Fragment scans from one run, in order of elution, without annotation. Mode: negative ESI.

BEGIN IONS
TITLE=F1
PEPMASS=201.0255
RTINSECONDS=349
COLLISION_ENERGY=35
59.014 100
64.010 11
84.070 8
141.089 10
END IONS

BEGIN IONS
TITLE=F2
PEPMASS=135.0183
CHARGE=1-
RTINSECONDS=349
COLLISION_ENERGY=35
59.013 92
71.013 83
72.017 88
73.017 49
75.008 66
78.901 51
92.025 62
99.925 100
117.007 63
END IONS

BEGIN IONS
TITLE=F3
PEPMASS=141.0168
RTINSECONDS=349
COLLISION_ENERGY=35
59.014 100
END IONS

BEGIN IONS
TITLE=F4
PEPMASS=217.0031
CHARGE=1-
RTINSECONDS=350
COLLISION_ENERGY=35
59.014 100
174.992 28
217.002 8
END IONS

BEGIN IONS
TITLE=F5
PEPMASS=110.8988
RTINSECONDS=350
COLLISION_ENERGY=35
50.187 93
54.385 73
63.332 76
76.751 94
78.959 100
82.610 73
83.266 81
98.751 70
END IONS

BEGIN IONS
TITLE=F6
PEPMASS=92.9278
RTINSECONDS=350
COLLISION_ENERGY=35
59.013 52
65.014 100
78.886 36
END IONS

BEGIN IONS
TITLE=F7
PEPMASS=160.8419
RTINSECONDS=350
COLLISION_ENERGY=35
58.058 40
59.013 80
65.032 45
143.938 36
160.841 100
END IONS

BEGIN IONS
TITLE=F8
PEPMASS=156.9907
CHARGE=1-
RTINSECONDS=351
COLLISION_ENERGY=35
59.014 100
END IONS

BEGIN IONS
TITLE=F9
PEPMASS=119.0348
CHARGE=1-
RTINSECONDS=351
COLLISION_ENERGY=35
59.014 100
END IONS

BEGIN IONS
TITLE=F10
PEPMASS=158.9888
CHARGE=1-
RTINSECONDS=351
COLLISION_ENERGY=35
59.014 100
61.018 4
END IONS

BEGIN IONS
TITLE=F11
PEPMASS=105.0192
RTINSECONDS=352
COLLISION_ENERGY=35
59.014 100
END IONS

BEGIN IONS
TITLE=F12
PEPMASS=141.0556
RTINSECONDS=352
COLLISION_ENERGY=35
59.014 100
END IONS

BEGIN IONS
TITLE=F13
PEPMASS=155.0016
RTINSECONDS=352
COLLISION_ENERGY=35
59.014 100
76.969 3
END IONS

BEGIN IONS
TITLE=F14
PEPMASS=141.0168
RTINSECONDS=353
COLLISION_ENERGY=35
59.014 100
END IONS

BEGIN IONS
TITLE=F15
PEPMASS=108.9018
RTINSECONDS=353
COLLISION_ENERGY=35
57.185 91
58.348 86
83.595 98
84.783 100
90.921 98
END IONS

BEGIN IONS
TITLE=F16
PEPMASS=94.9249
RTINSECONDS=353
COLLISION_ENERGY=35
80.754 96
89.131 100
END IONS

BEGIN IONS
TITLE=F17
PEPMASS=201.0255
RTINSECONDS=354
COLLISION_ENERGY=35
56.916 8
59.014 100
67.051 8
76.030 8
138.173 8
END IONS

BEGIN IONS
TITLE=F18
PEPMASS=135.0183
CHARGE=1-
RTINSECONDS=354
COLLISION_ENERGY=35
52.991 39
59.013 61
71.013 100
98.928 37
99.926 51
107.037 34
107.050 41
109.865 41
117.007 73
126.851 40
129.129 36
135.019 57
END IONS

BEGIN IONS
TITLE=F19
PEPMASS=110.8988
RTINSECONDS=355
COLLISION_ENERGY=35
60.387 87
62.528 76
65.555 93
68.399 100
72.809 77
78.959 98
99.296 80
END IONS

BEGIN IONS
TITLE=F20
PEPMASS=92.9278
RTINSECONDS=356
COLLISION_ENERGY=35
53.806 38
55.461 41
59.013 75
65.014 100
70.640 40
73.760 37
79.969 39
END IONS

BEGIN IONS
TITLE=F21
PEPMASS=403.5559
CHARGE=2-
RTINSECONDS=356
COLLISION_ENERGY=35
78.959 100
96.969 6
134.047 44
158.925 12
170.048 3
172.108 3
211.001 6
272.956 4
336.027 3
339.078 9
408.010 5
450.965 3
461.056 3
516.526 3
529.547 3
672.863 3
686.146 4
728.153 6
END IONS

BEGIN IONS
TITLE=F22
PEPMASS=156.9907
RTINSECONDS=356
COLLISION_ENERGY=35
59.014 100
END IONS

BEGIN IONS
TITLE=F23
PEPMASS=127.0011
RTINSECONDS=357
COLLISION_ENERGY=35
54.229 4
56.557 4
59.014 100
69.740 4
70.528 3
86.995 4
END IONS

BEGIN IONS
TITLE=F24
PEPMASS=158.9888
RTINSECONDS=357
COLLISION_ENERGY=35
59.014 100
61.018 4
88.040 4
END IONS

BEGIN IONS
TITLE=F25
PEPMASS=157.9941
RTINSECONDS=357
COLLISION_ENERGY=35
59.014 100
60.017 29
END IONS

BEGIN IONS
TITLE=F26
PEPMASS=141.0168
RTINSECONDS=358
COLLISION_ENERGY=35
59.014 100
END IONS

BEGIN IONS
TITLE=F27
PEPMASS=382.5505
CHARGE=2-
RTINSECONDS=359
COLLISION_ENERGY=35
78.959 100
96.969 9
134.047 44
158.925 11
174.980 4
211.001 6
272.957 5
315.022 10
339.078 11
357.088 7
408.010 3
419.043 5
686.140 10
687.144 3
END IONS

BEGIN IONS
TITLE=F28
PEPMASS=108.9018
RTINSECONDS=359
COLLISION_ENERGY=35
65.830 100
67.921 81
69.088 85
74.927 82
85.248 84
100.637 88
END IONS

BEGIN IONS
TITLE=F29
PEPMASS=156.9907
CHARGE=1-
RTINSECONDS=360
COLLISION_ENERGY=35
59.014 100
END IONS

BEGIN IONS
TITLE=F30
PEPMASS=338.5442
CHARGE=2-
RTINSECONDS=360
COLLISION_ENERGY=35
78.959 100
89.024 37
96.969 22
100.040 12
111.020 82
142.051 22
146.045 7
158.925 62
176.936 10
191.067 6
272.957 13
274.093 26
282.038 10
305.017 9
323.028 7
354.059 13
402.995 36
566.068 7
END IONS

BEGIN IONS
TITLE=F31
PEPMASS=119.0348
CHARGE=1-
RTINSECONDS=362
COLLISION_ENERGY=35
59.014 100
END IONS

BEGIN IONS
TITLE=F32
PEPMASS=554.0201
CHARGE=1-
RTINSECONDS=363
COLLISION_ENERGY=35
74.018 10
78.958 14
96.960 73
96.969 19
112.059 10
175.145 10
177.812 10
184.001 100
212.064 9
216.024 9
270.832 13
276.161 10
366.723 11
406.966 65
END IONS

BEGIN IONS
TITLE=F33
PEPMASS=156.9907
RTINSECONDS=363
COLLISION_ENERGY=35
59.014 100
END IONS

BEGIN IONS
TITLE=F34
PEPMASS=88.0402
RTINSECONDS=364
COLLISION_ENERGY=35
52.697 2
52.784 2
53.277 1
53.350 2
55.648 2
62.886 1
63.710 1
64.221 2
69.561 1
88.040 100
END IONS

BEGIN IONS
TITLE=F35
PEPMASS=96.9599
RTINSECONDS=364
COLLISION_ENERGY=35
60.993 2
78.959 10
79.957 52
96.960 100
END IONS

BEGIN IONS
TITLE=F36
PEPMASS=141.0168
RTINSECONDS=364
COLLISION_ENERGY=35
59.014 100
END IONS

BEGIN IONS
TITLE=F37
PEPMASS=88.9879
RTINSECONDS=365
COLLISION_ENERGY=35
60.993 100
88.988 44
END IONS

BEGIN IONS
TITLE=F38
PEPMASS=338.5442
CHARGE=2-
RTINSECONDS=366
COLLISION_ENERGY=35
78.959 29
89.024 5
96.969 100
111.019 10
145.862 3
146.045 4
158.925 4
168.990 24
173.542 9
240.183 3
END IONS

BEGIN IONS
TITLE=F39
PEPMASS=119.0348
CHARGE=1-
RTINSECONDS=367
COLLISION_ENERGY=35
59.014 100
END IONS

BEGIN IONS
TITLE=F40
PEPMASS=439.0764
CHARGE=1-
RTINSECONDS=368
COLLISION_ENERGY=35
96.960 100
END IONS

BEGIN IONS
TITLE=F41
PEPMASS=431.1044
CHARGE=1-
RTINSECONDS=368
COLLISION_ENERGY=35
60.993 9
88.988 100
END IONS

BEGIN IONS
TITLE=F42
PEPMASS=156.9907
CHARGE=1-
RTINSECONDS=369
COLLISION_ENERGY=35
59.014 100
END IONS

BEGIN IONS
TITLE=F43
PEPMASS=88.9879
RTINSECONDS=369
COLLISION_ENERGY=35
60.993 100
73.044 7
88.988 41
END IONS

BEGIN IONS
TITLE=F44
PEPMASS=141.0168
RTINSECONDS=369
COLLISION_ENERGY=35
59.014 100
END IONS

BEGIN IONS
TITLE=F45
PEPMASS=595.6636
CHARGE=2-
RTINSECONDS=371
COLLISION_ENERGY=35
78.959 61
96.969 11
111.020 15
128.035 5
158.925 38
176.936 6
272.957 22
305.017 10
323.028 13
384.984 18
402.994 40
442.194 15
586.657 8
595.663 100
603.262 16
604.266 5
788.330 12
789.332 4
END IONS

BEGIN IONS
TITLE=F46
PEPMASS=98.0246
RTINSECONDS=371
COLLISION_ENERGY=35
78.959 100
79.957 29
98.024 70
END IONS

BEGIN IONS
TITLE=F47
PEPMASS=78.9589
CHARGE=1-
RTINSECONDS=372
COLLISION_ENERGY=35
51.324 5
55.325 5
56.892 4
61.126 5
62.405 5
62.964 5
71.723 5
73.752 5
78.959 100
END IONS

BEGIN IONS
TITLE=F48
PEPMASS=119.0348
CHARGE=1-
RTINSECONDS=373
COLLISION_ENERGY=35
59.014 100
END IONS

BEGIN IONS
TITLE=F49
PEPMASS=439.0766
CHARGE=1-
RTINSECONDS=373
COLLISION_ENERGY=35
78.959 44
88.061 5
96.960 37
96.969 100
109.888 5
138.073 5
138.980 10
181.939 5
189.777 4
211.002 6
229.012 23
229.895 4
END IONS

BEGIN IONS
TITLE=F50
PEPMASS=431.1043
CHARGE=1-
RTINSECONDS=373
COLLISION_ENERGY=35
60.993 11
78.959 25
88.988 100
96.969 53
168.990 4
259.022 31
END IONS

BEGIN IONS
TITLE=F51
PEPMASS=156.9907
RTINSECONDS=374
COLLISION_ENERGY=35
59.014 100
END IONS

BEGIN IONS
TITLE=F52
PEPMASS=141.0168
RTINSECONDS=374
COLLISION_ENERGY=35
59.014 100
END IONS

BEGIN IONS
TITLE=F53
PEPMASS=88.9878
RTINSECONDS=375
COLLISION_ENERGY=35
60.993 100
77.025 12
88.988 37
END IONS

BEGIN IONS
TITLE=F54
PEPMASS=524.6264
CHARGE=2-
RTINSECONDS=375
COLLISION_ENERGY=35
78.959 88
96.969 19
111.020 31
128.035 42
128.071 15
158.925 54
171.077 15
189.088 93
272.957 35
300.120 30
305.018 18
323.028 18
384.983 32
402.995 88
515.619 23
516.123 13
524.625 100
646.257 29
END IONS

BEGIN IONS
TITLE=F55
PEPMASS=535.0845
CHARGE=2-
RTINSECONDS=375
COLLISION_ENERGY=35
78.959 100
96.969 11
128.035 16
134.047 11
143.046 14
158.925 13
210.088 6
254.077 4
272.089 6
272.956 12
339.078 8
371.050 9
408.011 24
426.022 5
451.017 5
535.084 20
991.210 4
992.210 5
END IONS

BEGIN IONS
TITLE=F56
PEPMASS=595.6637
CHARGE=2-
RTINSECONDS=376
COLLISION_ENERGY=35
78.959 78
96.969 26
111.019 13
158.925 36
176.936 7
211.001 7
229.011 11
272.957 29
288.121 6
323.028 13
371.420 6
384.984 21
402.995 51
442.194 21
595.663 100
603.264 19
788.330 12
789.331 8
END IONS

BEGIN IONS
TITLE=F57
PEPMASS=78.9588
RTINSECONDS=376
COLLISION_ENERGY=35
54.165 2
54.313 2
55.131 2
62.941 2
62.964 5
71.187 2
78.959 100
END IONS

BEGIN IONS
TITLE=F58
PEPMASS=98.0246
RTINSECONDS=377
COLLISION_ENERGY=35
78.959 100
98.024 4
END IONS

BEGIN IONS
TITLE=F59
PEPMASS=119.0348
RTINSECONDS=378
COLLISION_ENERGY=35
59.014 100
END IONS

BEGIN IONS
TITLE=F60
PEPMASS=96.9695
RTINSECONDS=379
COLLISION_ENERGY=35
78.959 100
96.969 5
END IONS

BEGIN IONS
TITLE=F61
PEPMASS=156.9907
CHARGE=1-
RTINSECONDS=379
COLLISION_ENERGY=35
59.014 100
78.959 5
96.969 3
END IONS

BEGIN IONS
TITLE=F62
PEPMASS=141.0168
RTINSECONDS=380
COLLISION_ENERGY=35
59.014 100
END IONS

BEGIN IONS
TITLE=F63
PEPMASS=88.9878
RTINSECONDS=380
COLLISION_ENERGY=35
60.993 100
86.872 22
88.988 58
END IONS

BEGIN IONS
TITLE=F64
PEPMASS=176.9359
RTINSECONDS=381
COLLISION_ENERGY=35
59.013 3
78.959 100
158.925 10
END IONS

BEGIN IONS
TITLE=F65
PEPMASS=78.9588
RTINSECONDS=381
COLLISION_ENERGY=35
53.389 1
55.011 1
58.953 1
62.964 6
78.959 100
END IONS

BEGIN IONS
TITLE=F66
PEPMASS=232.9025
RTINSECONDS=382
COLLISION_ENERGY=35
59.013 5
78.959 70
96.969 100
END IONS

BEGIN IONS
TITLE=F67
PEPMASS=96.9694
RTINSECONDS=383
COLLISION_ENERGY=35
78.959 100
96.969 5
END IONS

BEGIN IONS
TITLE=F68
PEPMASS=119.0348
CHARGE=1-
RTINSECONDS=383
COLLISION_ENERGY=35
59.014 100
END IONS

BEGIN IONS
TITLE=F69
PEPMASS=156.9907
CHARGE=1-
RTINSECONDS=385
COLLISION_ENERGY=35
59.014 100
78.959 4
96.969 3
END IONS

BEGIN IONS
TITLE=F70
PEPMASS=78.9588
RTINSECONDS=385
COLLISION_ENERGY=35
62.964 7
71.090 1
72.902 1
78.959 100
END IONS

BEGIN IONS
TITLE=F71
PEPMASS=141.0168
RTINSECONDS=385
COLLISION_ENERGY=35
59.014 100
END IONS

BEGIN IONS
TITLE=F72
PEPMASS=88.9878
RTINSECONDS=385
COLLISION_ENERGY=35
60.993 100
61.465 38
64.041 35
70.729 34
77.712 30
END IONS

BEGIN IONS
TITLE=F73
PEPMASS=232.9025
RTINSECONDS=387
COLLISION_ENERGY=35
59.013 5
78.959 89
96.969 100
END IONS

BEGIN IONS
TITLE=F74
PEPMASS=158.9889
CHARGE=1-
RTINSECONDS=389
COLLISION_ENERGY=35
59.014 100
60.017 3
61.018 5
END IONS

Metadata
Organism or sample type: Vibrio cholerae
Instrument: Thermo Fusion Orbitrap
Study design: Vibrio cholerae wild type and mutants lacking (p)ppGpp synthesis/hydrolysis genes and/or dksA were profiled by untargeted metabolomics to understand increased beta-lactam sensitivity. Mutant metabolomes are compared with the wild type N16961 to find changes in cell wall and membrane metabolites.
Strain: N16961 background
Method: hilic neg
Material: bacterial cells
Sample: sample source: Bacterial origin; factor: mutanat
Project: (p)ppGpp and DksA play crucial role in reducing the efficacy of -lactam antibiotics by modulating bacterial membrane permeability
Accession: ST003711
